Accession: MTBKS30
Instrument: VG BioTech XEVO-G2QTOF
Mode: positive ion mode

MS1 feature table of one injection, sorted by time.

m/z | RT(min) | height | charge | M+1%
449.125 | 3.99 | 1.4e2 | - | -
391.141 | 3.99 | 1.2e2 | - | -
648.209 | 3.99 | 4.0e2 | - | -
489.175 | 3.99 | 3.9e2 | - | -
535.155 | 3.99 | 3.4e2 | - | -
834.269 | 3.99 | 3.4e2 | - | -
434.118 | 3.99 | 3.1e2 | - | -
227.131 | 3.99 | 2.8e2 | - | -
289.163 | 3.99 | 2.7e2 | - | -
344.089 | 3.99 | 1.9e2 | - | -
633.224 | 3.99 | 1.7e2 | - | -
130.970 | 3.99 | 1.6e2 | - | -
449.106 | 3.99 | 2.4e2 | - | -
206.082 | 4.00 | 3.6e2 | - | -
834.297 | 4.00 | 2.3e2 | - | -
191.142 | 4.00 | 2.2e2 | - | -
344.149 | 4.00 | 2.2e2 | - | -
207.136 | 4.00 | 2.9e2 | - | -
167.107 | 4.00 | 1.7e2 | - | -
533.135 | 4.01 | 1.4e2 | - | -
583.176 | 4.01 | 1.2e2 | - | -
599.195 | 4.01 | 2.0e2 | - | -
397.159 | 4.01 | 1.2e2 | - | -
153.125 | 4.02 | 2.0e2 | - | -
186.954 | 4.02 | 1.9e2 | - | -
158.002 | 4.02 | 1.7e2 | - | -
374.133 | 4.02 | 2.6e2 | - | -
932.238 | 4.02 | 2.6e2 | 1 | 38
652.249 | 4.02 | 2.2e2 | - | -
112.017 | 4.02 | 2.1e2 | - | -
397.073 | 4.02 | 1.5e2 | - | -
135.114 | 4.02 | 1.3e2 | - | -
375.153 | 4.02 | 1.3e2 | - | -
652.222 | 4.02 | 1.2e2 | - | -
465.114 | 4.02 | 1.2e2 | - | -
450.111 | 4.03 | 2.2e2 | - | -
220.109 | 4.03 | 1.9e2 | - | -
932.249 | 4.03 | 1.9e2 | 1 | 53
371.141 | 4.03 | 1.7e2 | - | -
374.152 | 4.03 | 2.6e2 | - | -
